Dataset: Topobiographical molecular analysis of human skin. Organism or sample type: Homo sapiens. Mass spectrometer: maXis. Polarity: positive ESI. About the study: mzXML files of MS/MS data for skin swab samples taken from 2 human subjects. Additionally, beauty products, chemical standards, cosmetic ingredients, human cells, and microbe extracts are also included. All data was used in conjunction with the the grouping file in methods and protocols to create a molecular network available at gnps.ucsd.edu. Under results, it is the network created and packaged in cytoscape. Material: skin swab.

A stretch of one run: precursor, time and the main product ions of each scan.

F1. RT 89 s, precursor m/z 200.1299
<pre>
94.067   16;
105.035   27;
107.049   100;
108.051   23;
118.961   17;
128.951   18;
157.035   15;
161.944   15;
162.105   16;
170.075   15;
174.974   15;
182.104   19;
183.133   16;
196.029   17
</pre>

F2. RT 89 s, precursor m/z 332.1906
<pre>
105.033   30;
106.036   5;
111.080   5;
117.000   5;
129.089   5;
149.059   100;
150.061   19;
151.110   4;
165.092   5;
209.110   5;
217.194   4;
235.034   5;
259.085   4;
313.068   5
</pre>

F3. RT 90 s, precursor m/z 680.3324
<pre>
207.039   6;
218.077   6;
241.151   7;
337.049   6;
337.103   58;
338.106   20;
364.284   7;
365.135   100;
366.138   17;
367.146   10;
441.906   6;
492.109   8;
550.023   7;
632.147   6
</pre>

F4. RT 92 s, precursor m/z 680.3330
<pre>
149.049   6;
164.076   6;
223.049   6;
258.867   7;
259.081   6;
337.105   59;
338.109   14;
339.103   9;
365.136   100;
365.216   6;
366.140   21;
367.134   10;
494.582   7;
540.972   7
</pre>

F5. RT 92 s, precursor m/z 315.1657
<pre>
105.034   47;
132.107   8;
149.059   100;
150.062   17;
151.067   8;
180.087   6;
197.004   8;
248.092   7;
256.270   6;
282.062   7;
295.075   6;
297.316   6;
313.092   6;
313.139   6
</pre>

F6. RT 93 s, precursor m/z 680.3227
<pre>
192.027   6;
266.884   7;
337.104   61;
338.107   19;
338.171   7;
339.097   10;
341.150   6;
365.135   100;
366.140   44;
367.141   10;
445.902   6;
480.089   6;
500.111   7;
633.202   6
</pre>

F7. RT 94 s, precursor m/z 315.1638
<pre>
105.034   57;
142.123   6;
148.949   5;
149.060   100;
149.130   6;
150.060   14;
160.989   4;
174.958   7;
177.092   6;
178.043   6;
193.114   5;
205.155   5;
295.229   5;
313.121   5
</pre>

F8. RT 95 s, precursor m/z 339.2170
<pre>
163.077   3;
181.083   40;
182.087   5;
183.101   3;
183.136   4;
199.092   3;
205.135   3;
215.115   4;
272.130   4;
273.091   3;
281.128   3;
296.121   3;
298.957   3;
337.105   100
</pre>

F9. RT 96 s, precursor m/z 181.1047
<pre>
97.969   100;
108.021   22;
123.020   21;
123.083   19;
134.084   22;
137.096   20;
138.087   18;
140.046   36;
141.958   86;
142.992   18;
147.047   28;
152.072   20;
159.967   21;
165.088   19
</pre>

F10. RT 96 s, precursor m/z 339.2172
<pre>
117.023   4;
143.109   5;
155.051   4;
181.084   14;
184.109   3;
186.032   3;
205.015   3;
234.997   4;
295.988   4;
297.001   3;
311.053   4;
316.097   4;
337.105   100;
337.283   4
</pre>

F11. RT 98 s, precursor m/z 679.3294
<pre>
163.074   5;
271.084   5;
279.068   6;
315.920   6;
327.158   5;
335.114   7;
337.103   57;
338.109   20;
365.134   100;
366.140   39;
367.155   10;
379.068   6;
485.081   6;
509.102   6
</pre>

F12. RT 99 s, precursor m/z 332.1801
<pre>
105.034   22;
106.036   4;
123.048   5;
127.012   7;
149.060   100;
150.062   13;
150.090   6;
151.063   4;
163.074   6;
269.107   4;
289.037   4;
295.193   5;
317.151   5
</pre>

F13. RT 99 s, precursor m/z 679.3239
<pre>
223.026   5;
275.021   4;
337.103   73;
338.105   12;
340.101   5;
365.135   100;
366.143   19;
368.162   4;
381.383   4;
409.068   4;
510.049   5;
512.068   5;
576.093   5;
599.160   4
</pre>

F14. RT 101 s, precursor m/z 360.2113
<pre>
91.062   5;
105.033   37;
106.034   5;
163.075   100;
164.078   13;
165.078   5;
178.080   6;
199.058   5;
217.047   6;
247.016   7;
295.208   6;
313.230   6;
345.135   5;
358.249   5
</pre>

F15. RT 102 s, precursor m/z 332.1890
<pre>
105.033   14;
123.044   5;
149.060   100;
150.062   22;
167.021   5;
176.984   5;
191.052   5;
194.124   5;
199.097   5;
201.046   5;
269.225   5;
277.098   8;
285.075   5;
311.051   5
</pre>

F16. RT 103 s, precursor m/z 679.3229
<pre>
96.855   5;
139.073   5;
179.000   6;
196.987   7;
243.093   5;
306.071   6;
337.106   58;
337.159   5;
338.106   13;
365.136   100;
366.136   23;
367.130   7;
502.587   5;
553.058   5
</pre>

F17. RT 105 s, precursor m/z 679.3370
<pre>
151.988   5;
164.084   7;
179.000   5;
215.028   4;
266.189   4;
337.105   53;
338.107   16;
339.109   4;
365.136   100;
366.135   23;
367.138   5;
524.041   5;
540.888   5;
677.328   5
</pre>

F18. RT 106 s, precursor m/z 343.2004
<pre>
105.034   52;
125.097   6;
163.074   100;
164.081   22;
182.050   6;
192.981   6;
231.099   6;
237.151   6;
244.087   6;
252.992   6;
263.107   6;
286.948   8;
290.228   6;
313.005   8
</pre>

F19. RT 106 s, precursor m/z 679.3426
<pre>
160.994   6;
199.063   6;
214.911   6;
217.053   5;
298.833   5;
337.103   67;
338.109   9;
339.114   6;
365.137   100;
366.139   36;
367.148   11;
446.872   6;
495.568   6;
601.561   6
</pre>

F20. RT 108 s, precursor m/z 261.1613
<pre>
105.066   80;
113.055   88;
142.997   88;
158.999   100;
162.078   84;
165.997   80;
192.995   88;
195.030   84;
202.917   92;
211.055   80;
217.100   84;
226.989   80;
243.047   84;
259.126   84
</pre>

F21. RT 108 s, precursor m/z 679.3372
<pre>
145.023   7;
157.090   7;
182.996   7;
307.980   7;
310.154   6;
328.140   7;
337.105   63;
338.108   7;
365.085   7;
365.135   100;
366.136   25;
367.144   8;
586.033   7;
620.171   6
</pre>

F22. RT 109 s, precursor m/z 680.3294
<pre>
189.005   5;
250.934   5;
299.102   5;
335.227   5;
337.104   49;
338.112   14;
339.111   7;
365.135   100;
366.140   33;
366.184   5;
394.059   6;
447.074   5;
467.542   5;
474.061   5
</pre>

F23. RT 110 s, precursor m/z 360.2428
<pre>
99.116   7;
105.034   51;
113.099   7;
137.063   10;
163.041   7;
163.075   100;
164.081   14;
189.092   7;
220.051   9;
230.055   9;
232.076   7;
250.094   9;
303.087   8;
317.218   7
</pre>

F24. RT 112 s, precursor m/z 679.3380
<pre>
197.001   6;
224.012   7;
255.014   5;
319.997   8;
337.108   66;
337.170   5;
338.107   21;
365.059   5;
365.136   100;
366.139   35;
367.133   10;
440.202   5;
477.908   5;
541.023   5
</pre>

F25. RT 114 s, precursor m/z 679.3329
<pre>
140.867   4;
266.076   4;
312.863   4;
337.103   66;
337.188   4;
338.107   15;
339.115   8;
365.135   100;
365.199   7;
366.139   28;
367.143   5;
442.465   4;
460.150   4;
521.691   4
</pre>

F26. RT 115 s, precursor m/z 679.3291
<pre>
270.989   4;
333.082   4;
337.105   59;
338.108   23;
339.115   12;
365.134   100;
366.141   19;
366.214   5;
439.134   4;
442.064   4;
443.064   5;
494.488   5;
552.048   5;
564.044   4
</pre>

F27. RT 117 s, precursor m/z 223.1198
<pre>
95.080   57;
99.043   100;
107.087   65;
125.059   57;
137.060   63;
141.959   61;
151.078   54;
166.023   59;
180.100   52;
180.119   52;
186.132   83;
194.941   52;
221.034   52;
221.114   67
</pre>

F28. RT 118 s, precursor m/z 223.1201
<pre>
105.038   38;
113.964   39;
119.085   63;
123.121   39;
131.087   42;
135.099   42;
141.960   100;
169.062   42;
179.959   39;
186.120   42;
194.975   42;
205.084   67;
212.084   39;
221.077   92
</pre>

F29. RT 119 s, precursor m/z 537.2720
<pre>
186.048   4;
210.994   4;
221.076   8;
225.107   25;
229.943   4;
232.777   4;
331.097   5;
337.105   100;
338.113   27;
338.171   6;
399.664   4;
434.157   5;
505.144   5;
511.011   4
</pre>

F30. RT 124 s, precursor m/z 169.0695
<pre>
93.032   5;
108.017   3;
108.924   3;
109.029   16;
111.007   10;
125.060   11;
126.031   14;
126.059   3;
139.045   3;
141.055   100;
142.057   12;
151.042   8;
154.020   3;
167.065   5
</pre>

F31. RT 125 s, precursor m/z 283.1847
<pre>
98.060   37;
111.116   79;
135.115   44;
138.066   36;
147.092   36;
148.026   36;
154.062   36;
156.943   37;
201.165   41;
223.201   38;
257.040   38;
263.995   47;
265.138   100;
281.136   44
</pre>

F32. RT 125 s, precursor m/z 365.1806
<pre>
124.990   96;
171.072   83;
173.028   88;
179.964   88;
193.058   88;
233.087   88;
249.054   79;
257.040   83;
293.152   100;
305.046   83;
321.083   96;
324.054   96;
341.185   79;
363.236   83
</pre>

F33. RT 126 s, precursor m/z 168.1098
<pre>
96.996   13;
111.007   8;
117.093   10;
118.094   9;
121.050   6;
123.043   8;
126.029   11;
129.024   6;
131.108   25;
141.055   16;
149.117   100;
150.120   11;
162.068   6;
166.139   6
</pre>

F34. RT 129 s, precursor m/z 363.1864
<pre>
105.032   62;
106.038   21;
123.046   38;
134.038   25;
156.067   25;
163.077   40;
164.083   32;
167.069   100;
168.074   36;
221.045   28;
239.231   22;
244.087   24;
303.207   22;
313.096   48
</pre>

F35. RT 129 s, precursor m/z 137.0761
<pre>
107.049   26;
112.053   29;
122.037   100;
123.038   29;
129.018   21;
134.001   28
</pre>

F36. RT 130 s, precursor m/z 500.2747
<pre>
123.044   10;
137.060   100;
138.062   17;
181.073   11;
209.144   9;
265.105   15;
303.122   36;
306.133   10;
312.090   11;
325.096   11;
342.179   10;
375.062   10;
377.087   16;
477.078   9
</pre>

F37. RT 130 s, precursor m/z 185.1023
<pre>
95.011   10;
110.036   8;
111.043   8;
125.058   28;
139.039   6;
141.956   4;
153.055   100;
154.061   38;
155.063   8;
162.063   3;
165.090   5;
169.050   4;
170.056   8;
171.057   7
</pre>

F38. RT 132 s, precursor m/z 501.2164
<pre>
139.042   59;
185.079   100;
245.060   59;
285.129   63;
285.173   78;
311.119   61;
329.106   63;
333.089   61;
350.371   88;
369.120   98;
373.082   61;
403.170   88;
430.098   59;
498.143   100
</pre>

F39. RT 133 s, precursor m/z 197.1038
<pre>
105.035   4;
108.021   10;
125.059   34;
126.065   7;
132.056   2;
136.027   3;
151.039   100;
151.077   4;
152.042   7;
165.069   3;
166.092   2;
179.070   38;
180.074   4;
181.088   3
</pre>

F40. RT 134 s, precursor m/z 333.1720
<pre>
94.040   9;
105.033   12;
122.036   15;
123.043   6;
137.060   100;
138.062   13;
149.059   45;
150.061   6;
167.070   88;
168.076   11;
271.095   9;
283.095   10;
288.097   5;
303.121   17
</pre>

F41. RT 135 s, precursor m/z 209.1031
<pre>
101.011   25;
105.031   37;
105.068   23;
109.067   43;
139.042   24;
141.099   26;
149.060   100;
161.024   25;
163.108   34;
170.023   24;
178.060   27;
181.086   39;
192.101   25;
194.058   75
</pre>

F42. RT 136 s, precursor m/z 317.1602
<pre>
105.034   16;
149.059   71;
167.071   19;
185.081   13;
194.057   55;
197.081   79;
209.080   100;
210.083   19;
223.100   14;
227.092   34;
235.098   17;
251.090   43;
263.091   56;
281.101   69
</pre>

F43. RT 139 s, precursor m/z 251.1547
<pre>
91.054   76;
131.087   86;
137.056   76;
148.988   86;
167.034   90;
167.067   100;
171.033   76;
182.085   76;
187.115   76;
201.004   79;
209.039   90;
221.981   86;
227.958   79;
235.092   83
</pre>

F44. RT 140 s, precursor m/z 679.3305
<pre>
123.044   6;
137.063   5;
224.060   5;
291.090   7;
337.104   49;
338.112   11;
347.933   5;
355.173   7;
365.136   100;
366.141   17;
415.167   6;
416.148   5;
419.688   6;
564.092   6
</pre>

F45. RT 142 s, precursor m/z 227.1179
<pre>
95.048   23;
99.044   24;
140.045   24;
151.110   17;
155.071   64;
169.121   27;
173.080   16;
181.050   100;
182.052   18;
209.081   41;
209.158   13;
210.089   13;
211.126   13;
225.159   12
</pre>

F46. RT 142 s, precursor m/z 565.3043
<pre>
167.072   17;
200.981   9;
243.224   9;
249.111   11;
251.126   100;
252.125   30;
253.131   12;
337.103   43;
338.099   12;
339.137   9;
348.241   9;
365.138   9;
432.200   10;
450.153   11
</pre>

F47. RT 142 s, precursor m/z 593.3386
<pre>
134.125   9;
202.054   12;
251.048   10;
251.124   100;
252.129   24;
283.155   23;
299.158   10;
337.105   25;
365.137   26;
366.143   9;
484.704   11;
493.128   10;
534.319   9;
565.514   12
</pre>

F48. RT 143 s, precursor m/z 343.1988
<pre>
105.034   76;
150.965   7;
153.128   7;
163.076   100;
164.077   36;
165.086   7;
167.072   7;
238.082   7;
267.157   7;
293.111   7;
297.066   7;
315.161   7;
332.121   7;
341.157   10
</pre>

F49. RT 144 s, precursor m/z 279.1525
<pre>
107.050   85;
125.061   85;
127.111   89;
136.071   92;
149.029   85;
173.051   85;
191.104   100;
202.071   100;
216.971   89;
232.156   89;
250.075   92;
257.089   89;
260.049   85;
277.101   85
</pre>

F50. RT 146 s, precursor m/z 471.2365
<pre>
107.046   32;
161.838   34;
181.081   32;
193.047   47;
209.084   100;
210.087   33;
243.081   85;
268.094   33;
288.159   33;
293.101   33;
303.114   33;
321.133   47;
326.162   35;
469.176   61
</pre>

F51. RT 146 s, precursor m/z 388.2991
<pre>
133.084   52;
135.120   9;
177.112   18;
189.125   14;
207.140   26;
208.138   12;
209.144   15;
209.174   10;
221.138   18;
227.164   17;
286.066   11;
371.228   100;
372.226   42;
386.238   13
</pre>

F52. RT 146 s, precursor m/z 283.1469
<pre>
105.037   21;
112.082   22;
127.039   21;
136.043   20;
160.989   21;
209.119   22;
219.041   21;
239.056   27;
243.240   24;
247.247   26;
257.248   28;
265.110   23;
265.142   82;
281.136   100
</pre>

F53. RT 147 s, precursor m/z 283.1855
<pre>
109.065   27;
125.056   28;
161.133   31;
163.078   32;
167.075   30;
168.990   27;
179.106   28;
183.136   29;
207.100   30;
216.099   30;
220.994   27;
265.140   60;
281.100   39;
281.138   100
</pre>

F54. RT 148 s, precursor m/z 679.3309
<pre>
205.015   6;
322.057   6;
337.104   71;
338.116   12;
339.127   6;
364.998   6;
365.134   100;
366.139   27;
409.141   6;
477.657   6;
489.167   6;
536.086   6;
570.134   6;
613.534   6
</pre>

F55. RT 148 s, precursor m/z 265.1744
<pre>
104.060   30;
105.070   39;
115.051   32;
147.080   54;
175.076   43;
187.113   46;
189.088   50;
193.086   100;
211.112   33;
227.074   42;
229.126   40;
247.133   58;
249.110   36;
251.084   30
</pre>

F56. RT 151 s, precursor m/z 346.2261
<pre>
97.028   11;
106.036   8;
107.050   100;
145.051   16;
149.096   38;
163.072   9;
164.079   15;
184.057   16;
193.061   45;
215.110   20;
244.073   10;
265.083   26;
274.086   14;
275.130   13
</pre>

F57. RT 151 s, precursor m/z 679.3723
<pre>
107.049   4;
149.095   3;
184.056   5;
219.018   3;
337.103   24;
338.107   7;
348.134   15;
351.141   100;
352.143   23;
365.135   35;
365.192   4;
366.139   10;
512.206   6;
512.708   3
</pre>

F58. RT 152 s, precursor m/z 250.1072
<pre>
98.974   49;
107.050   100;
108.055   26;
110.976   37;
159.000   25;
160.155   30;
177.066   25;
184.054   58;
185.041   43;
193.094   31;
201.005   34;
203.034   31;
221.052   51;
241.074   45
</pre>

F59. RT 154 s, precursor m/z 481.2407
<pre>
137.060   100;
194.071   14;
223.073   10;
297.110   17;
298.104   14;
300.103   10;
315.125   53;
316.124   21;
412.171   10;
422.173   11;
429.192   10;
433.158   10;
452.189   10;
463.193   11
</pre>

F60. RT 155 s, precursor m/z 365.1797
<pre>
120.056   9;
123.048   11;
150.066   11;
155.053   11;
162.129   11;
183.060   15;
234.123   100;
235.125   11;
241.062   11;
243.096   15;
244.112   10;
277.088   10;
282.994   12;
297.118   10
</pre>

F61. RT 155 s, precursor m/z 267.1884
<pre>
105.001   42;
108.042   40;
121.030   37;
135.083   42;
157.082   51;
162.134   37;
191.114   67;
213.114   79;
221.150   39;
231.078   37;
231.121   88;
249.148   100;
265.097   55;
265.143   90
</pre>

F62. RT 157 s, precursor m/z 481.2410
<pre>
137.059   100;
138.062   23;
161.062   16;
194.070   29;
221.059   30;
237.093   18;
251.063   17;
254.097   13;
271.094   24;
283.099   17;
297.114   15;
315.121   53;
317.133   26;
339.123   23
</pre>

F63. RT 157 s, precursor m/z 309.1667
<pre>
152.052   33;
181.043   37;
231.049   47;
234.085   67;
241.120   35;
247.023   46;
275.198   36;
279.131   35;
283.030   50;
292.121   42;
295.201   35;
307.115   78;
307.158   60;
309.169   100
</pre>

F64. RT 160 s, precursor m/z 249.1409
<pre>
115.055   76;
116.062   39;
128.062   62;
129.068   36;
141.070   44;
155.057   26;
159.080   40;
171.079   25;
187.075   100;
189.093   53;
204.078   52;
219.100   34;
221.116   41;
231.100   46
</pre>

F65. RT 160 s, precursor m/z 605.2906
<pre>
98.974   24;
200.061   17;
231.110   17;
249.110   19;
251.118   22;
265.143   42;
267.158   45;
337.099   20;
365.136   100;
443.233   18;
521.187   26;
602.214   37;
602.713   31;
603.714   18
</pre>

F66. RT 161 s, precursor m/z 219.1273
<pre>
115.054   46;
116.062   34;
128.060   54;
129.071   39;
131.048   39;
144.053   43;
145.065   29;
155.060   46;
158.069   28;
159.077   26;
174.066   42;
189.090   100;
190.093   31;
201.091   57
</pre>

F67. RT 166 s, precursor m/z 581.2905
<pre>
173.095   15;
183.065   18;
189.089   13;
201.092   16;
205.088   19;
233.117   77;
234.121   12;
267.157   30;
337.103   48;
401.157   74;
402.162   39;
403.175   100;
404.177   24;
419.168   44
</pre>

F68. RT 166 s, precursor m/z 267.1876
<pre>
107.049   25;
121.064   16;
121.098   14;
165.097   13;
171.116   19;
175.072   15;
186.079   19;
217.070   15;
221.026   19;
237.020   18;
239.034   26;
249.115   16;
265.106   36;
265.140   100
</pre>

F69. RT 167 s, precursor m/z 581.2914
<pre>
167.072   21;
205.085   17;
233.115   44;
267.154   57;
268.159   16;
337.106   100;
338.107   52;
366.142   17;
401.158   58;
402.159   22;
403.173   51;
404.175   18;
417.152   16;
418.153   17
</pre>

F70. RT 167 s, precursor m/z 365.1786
<pre>
124.050   25;
137.055   15;
151.040   19;
153.051   18;
167.070   100;
169.072   16;
191.069   22;
225.058   15;
236.053   17;
305.216   17;
313.101   22;
333.130   20;
349.166   16;
363.146   18
</pre>

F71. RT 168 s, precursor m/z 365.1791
<pre>
117.864   28;
123.043   81;
163.074   43;
167.070   91;
181.048   43;
187.012   49;
223.065   42;
223.106   32;
236.143   100;
272.080   28;
281.088   29;
301.108   38;
333.129   30;
346.133   33
</pre>

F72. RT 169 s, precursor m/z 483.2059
<pre>
140.046   8;
151.042   11;
153.056   8;
181.050   100;
182.053   19;
183.066   8;
199.059   9;
231.062   15;
241.069   12;
283.077   9;
325.092   10;
326.096   8;
343.103   13;
365.097   9
</pre>

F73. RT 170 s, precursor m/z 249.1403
<pre>
116.059   100;
128.062   90;
129.068   40;
131.085   49;
159.081   67;
161.099   63;
169.065   55;
187.073   78;
189.089   71;
189.128   51;
199.077   41;
204.086   62;
212.135   51;
231.099   59
</pre>

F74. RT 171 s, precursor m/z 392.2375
<pre>
119.034   7;
149.058   6;
160.063   13;
163.006   6;
172.061   15;
250.015   6;
260.151   100;
261.154   9;
273.114   6;
339.140   6;
382.066   6;
389.157   7;
389.204   7;
390.227   6
</pre>

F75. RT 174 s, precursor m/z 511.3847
<pre>
137.059   6;
151.041   26;
163.075   7;
181.047   9;
207.127   6;
267.158   100;
271.096   17;
273.113   9;
313.115   9;
317.139   8;
331.152   7;
343.102   9;
346.111   8;
427.174   9
</pre>

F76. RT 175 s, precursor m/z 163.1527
<pre>
98.058   5;
100.987   4;
101.045   7;
101.096   48;
105.033   42;
107.071   100;
108.073   20;
119.054   6;
121.008   5;
131.048   5;
135.083   4;
145.014   8;
151.078   5;
153.017   6
</pre>

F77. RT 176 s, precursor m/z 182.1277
<pre>
101.096   1;
107.070   10;
108.073   2;
111.012   1;
129.023   2;
131.037   2;
145.122   2;
149.051   2;
154.076   6;
163.029   2;
163.133   100;
164.137   10;
165.091   1;
165.133   2
</pre>

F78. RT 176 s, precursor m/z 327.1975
<pre>
101.094   12;
103.053   14;
107.071   38;
117.069   9;
122.038   14;
133.065   14;
135.081   10;
137.060   46;
152.078   9;
163.075   22;
163.133   100;
164.137   15;
295.136   19;
325.197   9
</pre>

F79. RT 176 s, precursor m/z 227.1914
<pre>
107.083   25;
109.102   74;
123.081   39;
125.095   43;
127.112   39;
133.101   22;
149.131   19;
151.111   47;
167.141   21;
169.121   28;
173.134   16;
191.144   56;
209.154   100;
210.157   18
</pre>

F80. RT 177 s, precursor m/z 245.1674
<pre>
97.102   26;
107.087   13;
125.096   73;
126.100   12;
135.080   15;
151.107   13;
153.090   12;
171.102   100;
172.106   18;
189.111   35;
219.092   14;
227.128   88;
228.129   26;
237.102   13
</pre>

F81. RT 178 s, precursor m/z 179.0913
<pre>
101.093   11;
105.068   13;
107.071   57;
111.966   8;
118.039   12;
119.049   34;
120.053   15;
133.065   35;
147.044   100;
151.072   8;
161.060   83;
163.029   13;
163.132   99;
164.130   12
</pre>

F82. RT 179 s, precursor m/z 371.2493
<pre>
91.052   9;
105.069   13;
122.076   13;
133.102   72;
137.096   43;
149.131   23;
163.148   9;
173.133   18;
185.117   18;
191.143   100;
192.145   22;
209.155   50;
210.159   12;
369.225   30
</pre>

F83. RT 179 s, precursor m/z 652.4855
<pre>
107.087   7;
137.063   7;
201.012   7;
238.098   7;
307.152   8;
309.157   7;
310.186   7;
337.106   100;
338.110   19;
339.108   9;
474.792   8;
501.130   7;
522.640   7;
635.384   18
</pre>

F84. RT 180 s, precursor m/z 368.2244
<pre>
105.068   6;
121.060   10;
136.049   8;
148.052   20;
149.058   11;
151.075   6;
175.024   6;
210.053   6;
218.127   18;
236.140   100;
251.123   6;
264.096   7;
316.100   7;
366.136   28
</pre>

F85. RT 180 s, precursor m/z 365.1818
<pre>
140.047   51;
143.028   49;
149.083   60;
173.216   51;
177.084   56;
196.048   51;
205.089   51;
235.053   95;
236.139   100;
244.068   70;
264.098   58;
311.167   53;
318.051   53;
327.172   51
</pre>

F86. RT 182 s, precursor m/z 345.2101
<pre>
105.034   20;
115.056   10;
137.059   28;
138.064   7;
163.075   100;
164.078   27;
177.091   82;
178.095   12;
181.051   14;
185.114   46;
195.102   22;
221.119   23;
311.124   9;
343.166   9
</pre>

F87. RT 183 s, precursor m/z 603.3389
<pre>
189.041   4;
209.048   18;
210.053   4;
227.059   28;
228.060   4;
245.069   22;
246.072   4;
263.079   15;
265.140   5;
291.164   4;
365.135   5;
366.134   5;
415.164   100;
416.166   18
</pre>

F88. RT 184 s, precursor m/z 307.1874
<pre>
105.072   65;
107.085   54;
126.095   61;
149.061   52;
152.116   57;
175.076   57;
181.054   48;
191.041   50;
195.039   48;
264.075   50;
265.181   50;
274.203   54;
291.192   76;
305.135   100
</pre>

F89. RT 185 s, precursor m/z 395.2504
<pre>
136.050   39;
162.068   72;
183.069   39;
185.116   55;
188.033   46;
222.121   40;
233.079   100;
239.065   37;
255.090   42;
317.105   40;
332.034   37;
347.107   34;
392.688   69;
393.187   39
</pre>

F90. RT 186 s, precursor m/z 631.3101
<pre>
91.051   75;
150.995   75;
209.079   72;
249.095   75;
275.116   72;
300.682   69;
355.192   69;
378.147   69;
388.236   83;
516.332   75;
540.052   81;
562.218   69;
597.282   100;
628.735   100
</pre>

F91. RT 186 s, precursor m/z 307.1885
<pre>
107.052   71;
152.965   63;
181.051   69;
183.122   74;
191.116   66;
215.165   74;
224.099   86;
231.140   69;
238.138   63;
241.089   100;
247.081   63;
261.069   77;
272.064   80;
291.160   66
</pre>
